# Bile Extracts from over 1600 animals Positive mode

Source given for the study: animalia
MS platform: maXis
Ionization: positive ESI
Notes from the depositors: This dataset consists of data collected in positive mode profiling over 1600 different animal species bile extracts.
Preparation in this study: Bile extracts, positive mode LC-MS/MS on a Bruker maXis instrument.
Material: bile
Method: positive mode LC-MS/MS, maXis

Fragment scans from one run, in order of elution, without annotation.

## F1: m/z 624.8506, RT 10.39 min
{"m_z": [158.9635, 200.9556, 216.9193, 218.9223, 226.9516, 227.9558, 351.9536, 455.9907, 477.9979, 539.8752, 540.0074, 621.9034, 622.0270, 623.0243, 623.3465],
 "RelativeIntensity": [11, 12, 14, 9, 32, 4, 7, 7, 5, 5, 18, 4, 100, 16, 4]}

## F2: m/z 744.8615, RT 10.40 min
{"m_z": [135.0085, 158.9640, 177.0768, 200.9539, 201.9478, 216.9383, 225.1194, 226.9503, 227.9488, 265.9558, 268.9562, 269.9934, 270.9793, 294.9397, 304.1916, 336.9299, 337.9191, 402.2858, 404.9097, 472.8939, 675.5312],
 "RelativeIntensity": [21, 17, 4, 100, 5, 6, 4, 59, 4, 6, 4, 4, 29, 7, 5, 22, 4, 5, 10, 7, 4]}

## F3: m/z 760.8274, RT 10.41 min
{"m_z": [135.0060, 158.9683, 162.0454, 200.9574, 216.9200, 218.9218, 226.9013, 226.9534, 242.9415, 266.9911, 270.9605, 286.9982, 294.9403, 336.9246, 350.9400, 352.8716, 352.9110, 362.9266, 420.8902, 421.8852, 430.9040, 758.6504],
 "RelativeIntensity": [9, 20, 6, 23, 62, 26, 6, 100, 6, 5, 8, 5, 6, 11, 5, 7, 6, 13, 10, 9, 6, 6]}

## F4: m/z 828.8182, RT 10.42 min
{"m_z": [158.9506, 158.9716, 176.9877, 200.9544, 216.9230, 218.9197, 226.9552, 227.9547, 241.0806, 244.9812, 270.9432, 270.9826, 284.9074, 294.9149, 294.9410, 305.2088, 336.9293, 352.8625, 352.9025, 354.8925, 362.9140, 420.8833],
 "RelativeIntensity": [9, 7, 6, 22, 35, 9, 100, 10, 5, 6, 6, 11, 10, 9, 8, 5, 5, 5, 19, 7, 8, 15]}

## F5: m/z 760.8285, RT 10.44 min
{"m_z": [158.9653, 192.0318, 197.0751, 200.9541, 216.9206, 218.9193, 226.9500, 227.9577, 270.9589, 270.9883, 294.9418, 336.9304, 352.8247, 352.8915, 354.8984, 362.9240, 379.9149, 420.8827, 430.9027, 435.2880, 488.8622, 488.9800],
 "RelativeIntensity": [32, 5, 6, 28, 35, 22, 100, 7, 5, 6, 6, 12, 5, 13, 9, 7, 4, 14, 4, 5, 5, 4]}

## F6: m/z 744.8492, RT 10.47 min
{"m_z": [135.0056, 158.9647, 200.9525, 216.9214, 226.9514, 270.9794, 336.8564, 336.9273, 337.9185, 404.8948, 406.9633, 742.6497],
 "RelativeIntensity": [13, 20, 100, 5, 29, 36, 6, 24, 6, 8, 6, 4]}

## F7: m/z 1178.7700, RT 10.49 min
{"m_z": [158.9652, 200.9515, 209.1048, 216.9278, 226.9524, 362.9312, 363.9306, 430.9152, 435.9311, 474.9460, 498.8313, 498.8871, 504.1124, 566.8184, 566.8865, 568.9042, 634.8596, 702.8121, 702.8622, 770.8378, 838.8396, 906.8177],
 "RelativeIntensity": [15, 8, 7, 7, 100, 38, 7, 42, 8, 10, 8, 31, 7, 8, 27, 8, 22, 6, 9, 16, 8, 9]}

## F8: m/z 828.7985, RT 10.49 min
{"m_z": [135.0037, 158.9639, 200.9573, 216.9229, 218.9133, 226.9506, 243.9425, 286.0458, 286.9206, 294.9348, 310.9286, 336.9325, 352.8896, 362.9238, 380.9270, 420.8807, 421.9047, 430.9046, 437.1920, 488.8706, 490.0023, 498.8888],
 "RelativeIntensity": [6, 15, 12, 36, 10, 100, 6, 5, 6, 11, 5, 10, 15, 7, 5, 15, 9, 22, 6, 5, 6, 5]}

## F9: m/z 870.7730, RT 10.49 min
{"m_z": [135.0086, 158.9610, 176.0718, 200.9550, 216.9216, 226.9488, 260.9509, 270.9805, 294.9362, 319.2221, 336.9448, 362.8816, 362.9293, 420.8974, 430.9124, 461.8716, 472.8901, 474.9138, 498.8647, 540.8965, 634.8854, 868.6577],
 "RelativeIntensity": [6, 20, 5, 25, 7, 100, 7, 10, 8, 8, 8, 5, 19, 6, 20, 5, 8, 7, 9, 7, 5, 5]}

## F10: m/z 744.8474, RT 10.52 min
{"m_z": [95.0807, 97.1049, 134.9991, 158.9677, 200.9158, 200.9508, 216.9237, 226.9519, 268.9517, 270.9705, 312.0639, 336.8682, 336.9295, 338.9673, 404.8743, 404.9109, 406.9488, 472.8986, 584.8870],
 "RelativeIntensity": [4, 4, 10, 26, 4, 100, 4, 32, 10, 37, 5, 6, 40, 4, 5, 11, 9, 9, 5]}

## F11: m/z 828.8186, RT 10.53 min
{"m_z": [158.9650, 184.0717, 200.9497, 216.9247, 218.9167, 226.9525, 270.9778, 294.9384, 352.8855, 354.9059, 362.9307, 420.8856, 430.9186, 431.8987, 488.8772, 498.8947],
 "RelativeIntensity": [9, 5, 16, 29, 9, 100, 13, 9, 11, 5, 9, 16, 11, 4, 4, 4]}

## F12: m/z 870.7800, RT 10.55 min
{"m_z": [158.9663, 162.0447, 200.9566, 226.9501, 227.9462, 228.9632, 270.9802, 294.9349, 319.2212, 336.9195, 352.8954, 362.9190, 380.9522, 392.9172, 394.8532, 394.8858, 420.8908, 430.8969, 464.8981, 498.8983, 614.4874],
 "RelativeIntensity": [15, 5, 14, 100, 5, 5, 7, 8, 7, 5, 6, 18, 5, 4, 7, 8, 4, 8, 6, 6, 5]}
